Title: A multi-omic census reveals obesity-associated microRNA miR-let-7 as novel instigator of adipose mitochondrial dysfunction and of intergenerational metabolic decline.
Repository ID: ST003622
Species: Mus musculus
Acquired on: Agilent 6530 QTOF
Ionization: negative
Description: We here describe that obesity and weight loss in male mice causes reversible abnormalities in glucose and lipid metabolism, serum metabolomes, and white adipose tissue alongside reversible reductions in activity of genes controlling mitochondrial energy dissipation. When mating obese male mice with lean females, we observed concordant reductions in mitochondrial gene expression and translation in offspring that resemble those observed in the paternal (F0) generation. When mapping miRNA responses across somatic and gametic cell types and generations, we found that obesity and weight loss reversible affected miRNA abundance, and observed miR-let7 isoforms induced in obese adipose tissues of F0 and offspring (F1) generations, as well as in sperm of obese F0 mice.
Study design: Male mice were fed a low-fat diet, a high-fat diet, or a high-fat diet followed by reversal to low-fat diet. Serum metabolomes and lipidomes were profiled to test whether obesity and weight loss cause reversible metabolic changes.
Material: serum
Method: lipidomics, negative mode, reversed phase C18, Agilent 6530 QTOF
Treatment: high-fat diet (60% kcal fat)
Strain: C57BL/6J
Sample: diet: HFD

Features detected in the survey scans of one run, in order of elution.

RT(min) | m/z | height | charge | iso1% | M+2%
11.03 | 888.997 | 1.2e3 | - | - | -
11.04 | 948.896 | 1.6e3 | 1 | 74 | -
11.04 | 581.028 | 1.5e3 | - | - | -
11.04 | 389.030 | 1.9e3 | - | - | -
11.04 | 499.039 | 1.6e3 | - | - | -
11.04 | 301.008 | 1.4e3 | - | - | -
11.04 | 489.284 | 1.3e3 | - | - | -
11.04 | 974.923 | 1.2e3 | 1 | 72 | -
11.04 | 182.990 | 1.1e3 | - | - | -
11.05 | 449.004 | 2.2e3 | - | - | -
11.05 | 663.024 | 1.3e3 | - | - | -
11.05 | 181.070 | 1.1e3 | - | - | -
11.05 | 382.130 | 1.1e3 | - | - | -
11.06 | 274.964 | 1.3e3 | - | - | -
11.07 | 423.133 | 1.5e3 | - | - | -
11.08 | 261.133 | 1.2e3 | - | - | -
11.08 | 401.137 | 1.1e3 | - | - | -
11.09 | 359.001 | 2.0e3 | - | - | -
11.09 | 139.008 | 1.4e3 | - | - | -
11.09 | 826.997 | 1.2e3 | - | - | -
11.09 | 341.110 | 2.2e3 | - | - | -
11.11 | 225.999 | 1.3e3 | - | - | -
11.11 | 130.945 | 1.2e3 | - | - | -
11.11 | 769.004 | 1.2e3 | - | - | -
11.12 | 212.098 | 1.2e3 | - | - | -
11.12 | 195.082 | 1.1e3 | - | - | -
11.13 | 353.204 | 2.5e3 | - | - | -
11.13 | 547.015 | 1.2e3 | - | - | -
11.13 | 1079.974 | 1.2e3 | - | - | -
11.13 | 113.100 | 1.1e3 | - | - | -
11.14 | 203.030 | 1.9e3 | - | - | -
11.14 | 356.966 | 1.5e3 | - | - | -
11.14 | 423.137 | 1.5e3 | - | - | -
11.14 | 381.376 | 1.2e3 | - | - | -
11.14 | 225.026 | 1.8e3 | - | - | -
11.14 | 297.150 | 1.4e3 | - | - | -
11.15 | 438.972 | 1.8e3 | - | - | -
11.15 | 415.305 | 1.1e3 | - | - | -
11.16 | 447.026 | 2.8e3 | - | - | -
11.16 | 299.147 | 1.4e3 | - | - | -
11.16 | 553.031 | 1.4e3 | - | - | -
11.16 | 202.034 | 1.3e3 | - | - | -
11.16 | 169.063 | 1.3e3 | - | - | -
11.16 | 717.029 | 1.2e3 | - | - | -
11.17 | 365.264 | 1.7e3 | - | - | -
11.17 | 181.071 | 1.5e3 | - | - | -
11.17 | 859.011 | 1.4e3 | - | - | -
11.17 | 396.985 | 1.2e3 | - | - | -
11.17 | 383.012 | 1.2e3 | - | - | -
11.17 | 540.004 | 1.2e3 | - | - | -
11.17 | 381.228 | 1.2e3 | - | - | -
11.17 | 469.281 | 1.1e3 | - | - | -
11.18 | 209.005 | 2.3e3 | - | - | -
11.18 | 422.995 | 1.4e3 | - | - | -
11.18 | 171.135 | 1.4e3 | - | - | -
11.18 | 367.008 | 1.3e3 | - | - | -
11.18 | 321.210 | 1.3e3 | - | - | -
11.18 | 611.017 | 1.3e3 | - | - | -
11.18 | 395.390 | 1.3e3 | - | - | -
11.18 | 266.151 | 1.1e3 | - | - | -
11.19 | 319.230 | 2.8e3 | - | - | -
11.19 | 240.097 | 1.8e3 | - | - | -
11.19 | 359.190 | 1.4e3 | - | - | -
11.19 | 949.009 | 1.2e3 | - | - | -
11.19 | 827.007 | 1.2e3 | - | - | -
11.19 | 874.028 | 1.1e3 | - | - | -
11.19 | 376.102 | 3.0e3 | - | - | -
11.19 | 364.977 | 2.1e3 | - | - | -
11.19 | 375.179 | 1.9e3 | - | - | -
11.19 | 221.001 | 1.8e3 | - | - | -
11.19 | 469.205 | 1.7e3 | - | - | -
11.19 | 297.084 | 1.7e3 | - | - | -
11.19 | 367.358 | 1.7e3 | - | - | -
11.19 | 285.024 | 1.2e3 | - | - | -
11.20 | 337.232 | 2.6e3 | - | - | -
11.20 | 240.980 | 2.0e3 | - | - | -
11.20 | 301.009 | 1.7e3 | - | - | -
11.20 | 1037.012 | 1.5e3 | - | - | -
11.20 | 441.254 | 1.4e3 | - | - | -
11.20 | 382.131 | 1.2e3 | - | - | -
11.20 | 297.245 | 1.2e3 | - | - | -
11.21 | 365.030 | 2.7e3 | - | - | -
11.21 | 227.201 | 2.1e3 | - | - | -
11.21 | 389.027 | 1.8e3 | - | - | -
11.22 | 269.246 | 2.2e3 | - | - | -
11.22 | 529.020 | 1.6e3 | - | - | -
11.22 | 378.106 | 1.2e3 | - | - | -
11.22 | 383.016 | 1.2e3 | - | - | -
11.23 | 363.250 | 2.0e3 | - | - | -
11.23 | 352.213 | 1.7e3 | - | - | -
11.23 | 478.990 | 1.6e3 | - | - | -
11.23 | 378.099 | 1.3e3 | - | - | -
11.23 | 581.393 | 1.3e3 | - | - | -
11.23 | 254.221 | 1.2e3 | - | - | -
11.23 | 474.402 | 1.4e3 | - | - | -
11.23 | 335.219 | 1.1e3 | - | - | -
11.24 | 400.146 | 2.7e3 | - | - | -
11.25 | 381.226 | 1.7e3 | - | - | -
11.25 | 379.088 | 1.4e3 | - | - | -
11.25 | 294.180 | 1.3e3 | - | - | -
11.26 | 179.058 | 1.7e3 | - | - | -
11.26 | 528.449 | 1.3e3 | - | - | -
11.27 | 687.003 | 1.4e3 | - | - | -
11.27 | 381.165 | 1.3e3 | - | - | -
11.27 | 160.060 | 1.3e3 | - | - | -
11.27 | 261.137 | 1.2e3 | - | - | -
11.28 | 473.399 | 3.6e3 | - | - | -
11.28 | 256.236 | 3.2e3 | - | - | -
11.28 | 423.143 | 1.7e3 | - | - | -
11.28 | 359.186 | 1.3e3 | - | - | -
11.28 | 381.373 | 1.3e3 | - | - | -
11.28 | 128.035 | 1.1e3 | - | - | -
11.28 | 311.169 | 3.0e3 | - | - | -
11.28 | 695.006 | 2.1e3 | - | - | -
11.28 | 776.615 | 1.6e3 | 1 | 50 | -
11.28 | 303.001 | 1.3e3 | - | - | -
11.29 | 309.174 | 3.2e3 | - | - | -
11.29 | 238.998 | 1.6e3 | - | - | -
11.29 | 511.017 | 1.6e3 | - | - | -
11.29 | 419.239 | 1.3e3 | - | - | -
11.29 | 711.015 | 1.3e3 | - | - | -
11.29 | 401.135 | 1.2e3 | - | - | -
11.29 | 693.004 | 1.2e3 | - | - | -
11.30 | 397.226 | 1.8e3 | - | - | -
11.30 | 179.057 | 1.7e3 | - | - | -
11.30 | 101.018 | 1.6e3 | - | - | -
11.30 | 379.094 | 1.4e3 | - | - | -
11.30 | 381.232 | 1.3e3 | - | - | -
11.30 | 202.031 | 1.3e3 | - | - | -
11.30 | 930.979 | 1.1e3 | - | - | -
11.31 | 203.032 | 2.0e3 | - | - | -
11.31 | 373.202 | 1.5e3 | - | - | -
11.32 | 241.217 | 1.9e3 | - | - | -
11.32 | 489.283 | 1.3e3 | - | - | -
11.32 | 266.150 | 1.1e3 | - | - | -
11.33 | 282.252 | 2.6e3 | - | - | -
11.33 | 325.184 | 2.4e3 | - | - | -
11.33 | 203.030 | 2.0e3 | - | - | -
11.33 | 489.287 | 1.4e3 | - | - | -
11.33 | 171.098 | 1.4e3 | - | - | -
11.33 | 335.216 | 1.1e3 | - | - | -
11.33 | 353.204 | 2.6e3 | - | - | -
11.33 | 288.018 | 2.5e3 | - | - | -
11.33 | 915.010 | 1.4e3 | - | - | -
11.33 | 306.217 | 1.3e3 | - | - | -
11.34 | 283.033 | 3.2e3 | - | - | -
11.34 | 421.156 | 2.3e3 | - | - | -
11.34 | 403.121 | 1.8e3 | - | - | -
11.34 | 294.181 | 1.6e3 | - | - | -
11.34 | 469.275 | 1.3e3 | - | - | -
11.34 | 303.003 | 1.1e3 | - | - | -
11.34 | 732.991 | 1.1e3 | - | - | -
11.34 | 321.208 | 1.1e3 | - | - | -
11.35 | 321.001 | 3.6e3 | - | - | -
11.35 | 130.947 | 1.2e3 | - | - | -
11.36 | 169.062 | 1.2e3 | - | - | -
11.36 | 212.098 | 1.2e3 | - | - | -
11.37 | 339.200 | 1.8e3 | - | - | -
11.37 | 487.302 | 1.5e3 | - | - | -
11.37 | 865.010 | 1.3e3 | - | - | -
11.37 | 382.130 | 1.2e3 | - | - | -
11.38 | 142.115 | 1.3e3 | - | - | -
11.38 | 134.047 | 2.0e3 | - | - | -
11.38 | 423.135 | 1.7e3 | - | - | -
11.39 | 523.004 | 1.8e3 | - | - | -
11.39 | 997.003 | 1.2e3 | - | - | -
11.39 | 1018.985 | 1.1e3 | - | - | -
11.41 | 269.243 | 1.5e3 | - | - | -
11.41 | 373.202 | 1.2e3 | - | - | -
11.41 | 547.022 | 1.1e3 | - | - | -
11.42 | 687.007 | 1.3e3 | - | - | -
11.42 | 379.091 | 1.2e3 | - | - | -
11.42 | 302.999 | 1.2e3 | - | - | -
11.42 | 297.244 | 1.1e3 | - | - | -
11.43 | 100.999 | 2.1e3 | - | - | -
11.43 | 220.999 | 1.7e3 | - | - | -
11.43 | 529.020 | 1.6e3 | - | - | -
11.43 | 551.217 | 1.5e3 | - | - | -
11.43 | 554.009 | 1.4e3 | - | - | -
11.43 | 308.001 | 1.5e3 | - | - | -
11.43 | 202.034 | 1.4e3 | - | - | -
11.43 | 422.999 | 1.2e3 | - | - | -
11.43 | 745.008 | 1.2e3 | - | - | -
11.44 | 469.200 | 1.9e3 | - | - | -
11.44 | 440.998 | 1.8e3 | - | - | -
11.44 | 292.201 | 1.1e3 | - | - | -
11.45 | 554.008 | 1.4e3 | - | - | -
11.45 | 240.977 | 1.4e3 | - | - | -
11.45 | 197.964 | 1.2e3 | - | - | -
11.46 | 113.072 | 2.3e3 | - | - | -
11.46 | 179.061 | 1.4e3 | - | - | -
11.46 | 261.138 | 1.2e3 | - | - | -
11.47 | 529.016 | 1.5e3 | - | - | -
11.47 | 930.983 | 1.2e3 | - | - | -
11.47 | 367.015 | 1.1e3 | - | - | -
11.48 | 337.224 | 1.7e3 | - | - | -
11.48 | 299.145 | 1.6e3 | - | - | -
11.48 | 219.007 | 1.5e3 | - | - | -
11.48 | 130.945 | 1.2e3 | - | - | -
11.48 | 449.010 | 1.6e3 | - | - | -
